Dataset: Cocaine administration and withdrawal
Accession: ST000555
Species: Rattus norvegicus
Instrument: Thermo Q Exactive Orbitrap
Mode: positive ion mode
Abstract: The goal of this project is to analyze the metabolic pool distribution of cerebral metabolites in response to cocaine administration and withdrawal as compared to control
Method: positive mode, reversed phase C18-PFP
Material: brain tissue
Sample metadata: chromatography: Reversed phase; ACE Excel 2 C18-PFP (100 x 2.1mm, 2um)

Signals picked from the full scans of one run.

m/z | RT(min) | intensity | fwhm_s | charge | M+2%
146.2 | 0.52 | 8.9e5 | 4 | - | -
138.1 | 0.55 | 5.2e5 | 4 | - | -
232.8 | 0.55 | 4.0e5 | 3 | - | -
180.8 | 0.55 | 2.3e5 | 4 | - | -
136.9 | 0.55 | 2.3e6 | 4 | - | -
164.8 | 0.55 | 1.3e6 | 4 | - | -
119.1 | 0.55 | 5.9e5 | 4 | - | -
178.8 | 0.55 | 4.3e5 | 4 | - | -
166.1 | 0.55 | 3.7e5 | 4 | - | -
194.7 | 0.55 | 1.4e5 | 3 | - | -
123.0 | 0.56 | 5.2e6 | 3 | 1 | 15
150.9 | 0.56 | 3.1e6 | 4 | 1 | 20
218.8 | 0.56 | 8.7e5 | 3 | - | -
166.9 | 0.56 | 7.3e5 | 3 | - | -
89.2 | 0.56 | 2.9e5 | 3 | - | -
220.9 | 0.56 | 2.7e5 | 3 | 1 | -
219.9 | 0.56 | 2.7e5 | 3 | - | -
234.8 | 0.56 | 2.4e5 | 3 | 1 | 22
149.0 | 0.56 | 1.8e5 | 4 | - | -
233.9 | 0.56 | 1.7e5 | 4 | - | -
163.0 | 0.56 | 1.6e5 | 4 | - | -
135.1 | 0.56 | 1.3e5 | 4 | - | -
105.1 | 0.56 | 8.6e5 | 3 | 1 | -
139.0 | 0.56 | 7.8e5 | 3 | 1 | -
103.3 | 0.56 | 6.4e5 | 4 | - | -
133.1 | 0.56 | 4.6e5 | 3 | - | -
121.1 | 0.56 | 2.0e5 | 4 | - | -
246.9 | 0.56 | 1.8e5 | 3 | - | -
147.1 | 0.58 | 2.4e6 | 2 | 1 | -
342.8 | 0.62 | 1.9e5 | 3 | - | -
243.0 | 0.62 | 1.4e5 | 2 | - | -
478.7 | 0.62 | 1.3e5 | 2 | - | -
168.9 | 0.63 | 6.0e5 | 3 | - | -
191.0 | 0.63 | 5.3e5 | 3 | 1 | 15
107.1 | 0.63 | 4.8e5 | 3 | - | -
207.0 | 0.63 | 2.8e5 | 3 | 1 | 20
258.9 | 0.63 | 2.2e5 | 2 | - | -
274.9 | 0.63 | 1.9e5 | 2 | - | -
326.8 | 0.63 | 1.7e5 | 2 | - | -
494.7 | 0.63 | 1.4e5 | 4 | - | -
358.8 | 0.63 | 1.3e5 | 2 | - | -
426.6 | 0.63 | 1.3e5 | 2 | - | -
290.9 | 0.63 | 1.3e5 | 3 | - | -
213.2 | 0.64 | 3.5e5 | 1 | - | -
194.1 | 0.64 | 3.4e5 | 3 | - | -
197.2 | 0.64 | 1.9e5 | 1 | - | -
178.2 | 0.64 | 1.7e5 | 3 | - | -
175.2 | 0.64 | 8.5e6 | 1 | 1 | 1
156.2 | 0.64 | 2.2e6 | 1 | 1 | -
170.2 | 0.64 | 4.2e5 | 1 | 1 | -
164.1 | 0.64 | 2.3e5 | 1 | - | -
180.0 | 0.64 | 1.8e5 | 2 | - | -
114.2 | 0.64 | 1.4e5 | 1 | - | -
104.2 | 0.65 | 1.5e6 | 3 | 1 | -
106.2 | 0.65 | 1.2e6 | 2 | - | -
142.1 | 0.65 | 5.8e5 | 2 | 1 | -
222.1 | 0.65 | 5.5e5 | 1 | 1 | -
206.1 | 0.65 | 3.0e5 | 1 | - | -
201.1 | 0.65 | 1.6e5 | 2 | - | -
90.1 | 0.66 | 8.8e6 | 2 | 1 | 1
367.2 | 0.66 | 1.4e6 | 1 | 1 | -
133.2 | 0.66 | 6.5e5 | 1 | - | -
329.9 | 0.66 | 5.2e5 | 2 | - | -
324.9 | 0.66 | 3.4e5 | 1 | - | -
398.9 | 0.66 | 2.9e5 | 2 | 1 | -
126.1 | 0.66 | 2.2e5 | 2 | - | -
134.2 | 0.66 | 2.1e5 | 2 | - | -
215.1 | 0.66 | 1.4e5 | 2 | - | -
189.2 | 0.66 | 1.4e5 | 5 | - | -
184.1 | 0.66 | 1.0e7 | 2 | 1 | -
147.1 | 0.66 | 8.1e6 | 2 | - | -
216.1 | 0.66 | 5.4e5 | 2 | 1 | -
441.2 | 0.66 | 1.7e5 | 1 | 1 | -
292.9 | 0.66 | 1.7e5 | 1 | - | -
162.2 | 0.67 | 6.5e6 | 2 | 1 | -
258.1 | 0.67 | 5.5e6 | 2 | 1 | -
120.2 | 0.67 | 1.4e6 | 2 | - | -
132.2 | 0.67 | 4.3e5 | 2 | - | -
265.1 | 0.67 | 2.0e5 | 1 | 1 | -
277.1 | 0.67 | 1.3e5 | 2 | - | -
148.1 | 0.68 | 8.9e6 | 2 | 1 | 1
198.2 | 0.69 | 9.0e5 | 3 | 1 | -
334.8 | 0.69 | 5.8e5 | 2 | 1 | -
327.7 | 0.69 | 2.9e5 | 2 | 1 | -
207.9 | 0.69 | 2.2e5 | 1 | 1 | -
121.2 | 0.69 | 6.4e5 | 2 | 1 | -
202.0 | 0.69 | 2.4e5 | 3 | - | -
166.1 | 0.70 | 1.6e6 | 2 | 1 | 7
169.2 | 0.70 | 6.1e5 | 3 | - | -
170.1 | 0.70 | 5.0e5 | 3 | 1 | -
205.2 | 0.70 | 2.9e5 | 3 | - | -
349.9 | 0.70 | 2.5e5 | 2 | 1 | 12
248.1 | 0.70 | 2.0e5 | 2 | 1 | 4
357.0 | 0.70 | 1.8e5 | 2 | - | -
367.8 | 0.70 | 1.3e5 | 2 | 1 | 12
241.1 | 0.70 | 1.3e5 | 2 | - | -
286.0 | 0.70 | 1.0e6 | 2 | 1 | -
278.9 | 0.70 | 8.8e5 | 2 | 1 | 3
465.8 | 0.70 | 2.1e5 | 2 | 1 | -
309.1 | 0.70 | 1.7e5 | 3 | - | -
